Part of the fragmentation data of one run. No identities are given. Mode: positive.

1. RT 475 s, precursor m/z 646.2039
121.0162 434
176.1432 330
207.1384 325
234.1464 621
241.1083 304
274.1422 500
280.1533 337
320.1515 294
474.2838 287
584.3962 342
642.9243 999
643.4351 332
643.9328 380
644.4138 949

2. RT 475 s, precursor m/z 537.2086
129.9871 448
150.1222 540
155.1430 551
175.9570 494
181.1236 999
204.0865 620
221.1087 413
222.1131 505
236.1291 448
252.8727 413
365.1111 574
371.1528 413
476.2126 459
534.3201 494

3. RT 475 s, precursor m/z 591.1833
117.0906 510
142.0523 437
177.0888 572
186.8824 520
213.1846 437
238.0107 416
261.0945 489
387.2116 448
479.2683 853
480.2724 448
502.3739 448
554.8621 458
589.4323 999
589.4926 458

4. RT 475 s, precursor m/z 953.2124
163.1126 922
205.1206 457
415.1753 295
416.1662 290
471.2342 307
563.2300 999
564.2344 495
613.3605 260
619.2889 918
620.2926 692
675.3441 636
676.3581 478
731.4148 525
732.4177 316

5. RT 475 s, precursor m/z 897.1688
107.0484 334
149.0643 501
163.1133 824
164.1149 223
217.1080 223
219.1761 326
563.2229 999
564.2282 577
619.2925 653
620.2829 414
675.3502 386
676.3627 275
677.3657 239
895.6106 227

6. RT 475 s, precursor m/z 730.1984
107.0493 224
163.1125 393
182.0950 220
205.1256 240
270.1506 212
282.1423 330
306.1626 468
429.2768 228
502.2424 256
727.4611 216
727.5039 216
727.5102 378
728.0089 618
728.5001 999

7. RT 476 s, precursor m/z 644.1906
153.0031 113
228.1358 138
234.1476 367
247.1515 176
256.1322 115
280.1498 119
391.2989 132
416.2034 115
472.2534 161
534.2960 129
584.3930 281
585.4068 132
586.4116 122
642.4211 999

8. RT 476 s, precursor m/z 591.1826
109.0872 514
203.1037 407
279.0915 417
279.7003 494
311.3402 417
417.2183 417
439.3470 437
444.6610 427
451.2702 437
479.2601 960
480.2496 999
587.8406 446
589.3934 427
589.4332 427

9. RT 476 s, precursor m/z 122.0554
106.0488 271
106.0637 719
107.0752 999
120.0880 271

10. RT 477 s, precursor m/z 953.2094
107.0520 359
149.0567 245
163.1123 999
205.1215 433
563.2275 665
564.2303 579
619.2851 810
620.2921 306
621.2869 306
675.3568 650
711.3131 214
731.4138 431
732.4130 219
733.4180 191

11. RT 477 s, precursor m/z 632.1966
106.0037 213
112.1053 169
155.0760 175
181.0543 172
248.1298 999
250.1486 192
266.1374 419
293.1712 446
294.1732 226
305.1832 199
319.1959 209
329.2400 287
377.3701 246
431.1506 175

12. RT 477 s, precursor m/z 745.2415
160.1354 273
205.0905 278
221.1026 302
251.0867 330
379.2195 509
492.3854 283
529.3685 424
625.4743 288
663.4897 820
664.4896 297
685.4716 999
686.4827 481
687.4719 288
709.3796 452

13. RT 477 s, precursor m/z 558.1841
144.0802 183
145.0973 177
181.1233 183
193.1015 187
236.1273 500
252.1239 280
334.1253 240
386.2243 223
438.0999 183
446.2502 999
447.2559 443
448.2711 773
498.2417 183
500.3758 720

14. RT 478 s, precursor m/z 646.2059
189.1259 464
216.1382 436
223.0963 999
224.0974 395
234.1493 422
235.1333 455
262.1446 544
280.1569 728
474.2802 698
534.3029 373
586.4062 952
587.4041 378
642.9214 403
644.4093 574

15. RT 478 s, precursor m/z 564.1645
109.0642 278
133.0667 252
179.0704 999
181.0900 267
197.0789 563
239.0910 348
388.2472 300
391.1927 242
392.2068 274
451.2244 622
503.3290 505
504.3324 337
561.3906 578
562.3957 263

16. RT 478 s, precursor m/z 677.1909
135.1174 415
163.1133 432
164.1147 567
205.0909 440
217.1281 500
370.6800 398
447.9779 449
477.3343 474
506.2789 618
617.3887 500
618.4041 999
643.4502 423
675.4516 609
675.5076 694

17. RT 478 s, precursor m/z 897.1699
107.0481 890
149.0574 387
163.1116 966
205.1194 390
267.1261 343
415.1694 449
513.2476 346
563.2213 999
564.2169 685
565.2343 335
619.2772 438
620.2907 470
675.3510 419
731.4171 335

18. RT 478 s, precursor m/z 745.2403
205.0830 398
251.0914 580
277.1504 727
295.1671 601
463.2275 496
533.3533 461
573.3550 475
575.3478 440
663.4792 922
685.4656 999
687.4825 524
688.4954 573
742.5183 447
743.5783 440

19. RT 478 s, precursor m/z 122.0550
105.1059 230
106.0650 999
107.0745 670
108.0729 292
120.0864 267

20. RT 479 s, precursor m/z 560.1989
161.0623 260
163.1113 290
197.0813 351
218.1189 275
252.1211 236
303.1571 312
388.2421 515
446.2504 348
447.2557 234
448.2671 224
451.2317 226
500.3690 999
501.3708 522
558.3764 339

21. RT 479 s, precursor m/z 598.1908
113.1356 698
158.9584 919
253.0997 745
255.2319 730
305.2657 856
333.1621 698
365.2238 999
409.8549 824
449.2796 761
451.3702 666
505.3565 682
536.7636 682
554.9536 856
596.6149 713

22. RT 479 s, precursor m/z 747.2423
177.0915 662
205.0846 889
251.0937 741
252.0919 463
295.1594 321
389.2806 479
443.2830 315
573.3421 379
631.4054 479
666.5156 315
686.4736 436
688.4853 384
709.3780 999
745.4901 494

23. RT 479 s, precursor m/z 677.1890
163.1120 686
165.1170 595
205.1304 575
234.0836 585
268.9633 494
285.1243 605
375.1375 525
486.7879 555
567.3340 494
617.4137 807
643.4086 505
675.3411 494
675.4641 999
675.5564 746

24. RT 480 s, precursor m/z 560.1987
163.1116 410
190.1220 871
197.0818 614
208.1302 317
234.1106 521
236.1289 676
254.1402 882
305.1680 346
388.2422 538
448.2672 501
449.2682 293
500.3708 999
501.3776 325
558.3768 480

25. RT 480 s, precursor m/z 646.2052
121.0179 382
216.1390 286
217.1417 286
235.1308 278
244.1381 312
262.1421 309
280.1572 532
474.2760 525
526.3969 374
534.2969 459
568.4010 293
586.4097 999
642.9092 293
644.3973 401

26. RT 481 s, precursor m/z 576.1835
105.9973 651
117.0925 727
122.0653 878
122.0981 727
123.0987 818
133.0891 847
211.0940 681
256.1647 681
369.2939 636
390.3697 666
553.1836 711
560.6373 681
573.3964 999
574.4263 711

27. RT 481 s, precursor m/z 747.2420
131.0922 396
205.0880 816
206.0877 602
210.0802 396
234.0991 572
251.0927 831
252.1352 457
359.2281 396
477.3442 488
635.3846 495
687.4992 671
688.4979 435
709.3719 999
710.3837 549

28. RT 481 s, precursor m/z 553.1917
161.0962 442
207.1052 745
218.1733 401
221.1437 467
234.1113 377
236.1276 950
298.3439 688
386.1773 385
391.2789 549
429.2715 377
443.3140 377
477.6761 475
500.1491 434
550.6280 999

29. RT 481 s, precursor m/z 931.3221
125.0601 92
138.9850 35
153.0554 117
155.0732 36
171.0653 76
227.0907 35
365.1941 115
416.0597 37
477.3166 999
478.3200 314
479.3215 92
504.2703 47
868.5115 39
902.5110 37

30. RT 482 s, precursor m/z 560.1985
163.1137 440
190.1267 294
197.0821 314
236.1267 640
254.1379 246
276.1187 220
305.1678 285
387.2268 213
388.2461 999
389.2463 220
448.2682 776
500.3696 606
502.3749 265
558.3758 346

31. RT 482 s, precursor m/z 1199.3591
219.1759 999
220.1721 260
352.9043 169
563.2278 229
564.2411 236
641.4482 165
675.3553 429
785.3308 169
788.3606 206
843.5094 216
921.5707 432
922.5790 385
923.6011 206
1196.8690 182

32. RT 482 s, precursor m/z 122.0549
106.0659 690
107.0730 999
120.0814 266

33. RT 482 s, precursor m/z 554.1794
144.0732 174
149.0996 200
158.8510 236
163.1109 174
235.1665 178
236.1283 472
252.1198 338
254.1400 367
255.2295 222
309.1176 240
391.2858 999
392.2856 341
393.2869 276
554.1765 189

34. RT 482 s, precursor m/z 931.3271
153.0510 114
245.0751 114
277.1295 112
308.8832 121
365.1843 231
389.2386 128
417.2915 187
476.3641 121
477.3177 999
478.3141 175
478.3861 117
479.3253 152
868.6418 133
929.5782 133

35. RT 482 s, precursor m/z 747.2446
205.0868 437
251.0892 761
252.0912 693
295.1489 301
351.1045 488
460.1753 312
523.3060 312
575.3516 301
653.3046 386
666.5161 380
687.4863 409
707.9568 307
709.3791 999
745.4961 766

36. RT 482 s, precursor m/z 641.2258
153.0601 177
283.2617 225
301.0977 168
317.1834 329
335.1958 649
365.1907 168
467.2770 168
469.3097 314
473.3629 174
477.3189 999
478.3258 326
513.4929 189
638.6184 171
639.4012 171

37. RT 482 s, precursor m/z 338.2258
114.0885 245
120.0072 509
125.0988 372
135.1152 427
144.9992 599
149.1263 363
167.9917 309
170.1499 272
205.1938 436
224.1285 354
228.2412 291
256.2653 999
280.2263 191
324.1682 263

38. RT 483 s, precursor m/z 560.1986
162.1256 380
163.1099 657
179.0671 478
190.1241 627
236.1252 991
239.0899 418
336.1416 486
388.2418 414
389.2405 414
448.2645 999
500.3695 615
501.3742 495
503.3347 444
558.3812 478

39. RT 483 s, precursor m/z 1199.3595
205.1195 279
219.1775 999
220.1742 323
563.2331 245
564.2280 364
622.3021 201
676.3477 252
729.2995 223
731.3983 219
787.4805 219
788.4719 271
789.4557 227
921.5861 795
922.5816 357

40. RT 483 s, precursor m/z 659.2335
223.1451 272
245.1228 294
269.1484 379
333.1409 468
334.1230 335
353.2134 246
381.2735 537
418.2686 243
465.3388 370
547.3303 310
548.3334 335
577.4523 386
599.4414 999
600.4272 278

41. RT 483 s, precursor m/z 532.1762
97.0653 661
97.1104 619
133.0877 605
143.0181 661
207.1397 718
276.9706 675
284.0539 718
333.1883 591
416.2793 605
490.3083 605
529.3667 999
529.4583 675
530.3722 915
530.6084 648

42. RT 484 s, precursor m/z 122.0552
106.0651 921
107.0704 999
108.0763 921
119.9962 666
120.0791 377

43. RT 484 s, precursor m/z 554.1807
133.0915 216
133.9724 166
134.0023 170
192.1039 166
234.1179 287
272.0240 166
296.3270 184
298.3375 184
391.2834 999
392.2780 344
524.8613 184
551.3615 230
552.3786 198
552.6202 255

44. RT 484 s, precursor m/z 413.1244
99.9832 135
107.9551 125
171.0047 135
172.0060 145
185.1666 143
189.0180 777
190.0211 140
234.1634 105
246.1699 102
247.0888 112
279.2011 143
301.1407 999
302.1407 138
371.1610 102

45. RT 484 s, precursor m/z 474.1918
116.0533 400
172.1164 999
173.1135 272
249.0627 205
250.1065 343
270.0214 211
301.1356 183
305.1285 259
306.1309 170
361.1913 208
362.2289 909
365.1678 170
472.1140 205
472.3386 365

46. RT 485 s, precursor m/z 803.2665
189.0154 32
301.1406 161
302.1422 26
413.2671 999
414.2691 235
415.2723 32

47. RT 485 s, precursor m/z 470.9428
116.0527 717
172.1154 999
173.1149 151
174.1136 169
248.0909 171
249.0680 125
251.1095 109
286.0400 107
304.9676 119
305.1301 254
360.2120 133
361.1913 284
362.2267 344
413.2679 125

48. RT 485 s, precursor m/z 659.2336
228.1344 533
246.1520 492
274.1443 640
292.1460 948
334.1281 425
374.1571 559
403.2087 394
426.2631 430
486.2793 569
513.8085 359
577.4621 456
598.3995 528
599.4327 999
600.4033 379

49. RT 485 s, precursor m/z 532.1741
105.0386 263
140.1372 309
175.1367 211
244.7947 216
333.1994 227
361.2042 191
397.2146 237
436.1446 216
442.8286 221
487.3189 268
495.2976 999
522.2794 191
529.3735 252
530.3633 227

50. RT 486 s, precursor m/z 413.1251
116.0548 122
130.9945 96
136.1653 135
171.0060 569
171.0390 116
177.8443 98
189.0165 999
194.9781 135
205.9101 135
226.1593 116
295.0879 166
301.1421 994
302.1393 528
354.9376 106

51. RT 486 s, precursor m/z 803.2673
189.0163 27
301.1414 134
302.1438 31
413.2671 999
414.2695 298
415.2724 34

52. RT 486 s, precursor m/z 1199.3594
206.1300 188
219.1759 999
220.1753 269
563.2177 344
619.2892 191
620.2995 215
712.2902 181
732.4131 188
899.5881 297
921.5885 334
922.5867 256
923.5822 177
1170.9604 174
1197.7499 212

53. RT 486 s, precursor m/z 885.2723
116.0551 44
173.1172 52
315.7808 42
375.1735 47
413.2672 245
414.2699 73
429.1569 45
471.2868 50
473.1116 52
475.1041 87
495.2967 999
496.3005 329
497.3167 85
828.7483 52

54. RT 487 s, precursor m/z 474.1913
116.0546 408
127.9982 301
153.0588 451
171.0652 274
172.1163 999
173.1203 408
249.0690 655
250.1172 392
288.0363 510
305.1250 370
306.1367 354
361.1931 881
362.2397 414
417.3009 285

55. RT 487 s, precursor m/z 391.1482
107.0717 28
121.0278 118
149.0233 999
150.0240 124
150.8665 23
151.0258 23
151.1673 21
167.0372 26
279.1566 43
280.1593 21
389.2498 32

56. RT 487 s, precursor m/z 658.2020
200.1432 281
201.1263 320
228.1372 892
246.1507 700
256.1281 425
274.1431 579
292.1538 999
293.1526 279
374.1584 390
486.2830 383
487.2891 327
546.3010 652
598.4039 700
599.4094 329

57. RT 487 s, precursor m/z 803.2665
149.0240 29
189.0178 51
251.1123 26
280.8026 31
301.1389 184
302.1376 57
354.2361 27
363.1388 27
411.1782 26
412.4828 27
413.2652 999
414.2683 237
415.2689 33
801.4809 40

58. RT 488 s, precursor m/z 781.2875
99.8736 30
173.0672 30
186.1617 28
189.0143 48
301.1390 133
302.1409 43
391.2809 590
392.2807 179
393.2901 49
412.9295 28
413.1841 28
413.2644 999
414.2684 200
415.2675 60

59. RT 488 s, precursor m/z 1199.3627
107.0490 469
140.8825 459
216.9257 589
219.1752 919
415.1792 450
564.2446 630
647.4597 539
731.3919 899
900.6207 630
921.5901 999
922.5950 630
923.5897 579
1144.7162 459
1162.6980 500

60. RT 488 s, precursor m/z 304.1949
105.0365 183
168.0843 336
187.1133 480
212.2336 999
248.9503 115
274.1489 423
287.1042 144
302.1860 432

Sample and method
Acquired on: maXis
Preparation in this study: Compounds diluted from 10 mM DMSO stock to 10 µM in methanol; Kinetex C18 column, 7 min water-acetonitrile gradient with 0.1% formic acid; maXis qTOF, positive ESI, data-dependent MS/MS.
Run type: standard
Material: natural product library compound MLS001049018
Method: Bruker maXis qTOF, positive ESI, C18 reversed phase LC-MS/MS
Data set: NIH Natural Products Library
Repository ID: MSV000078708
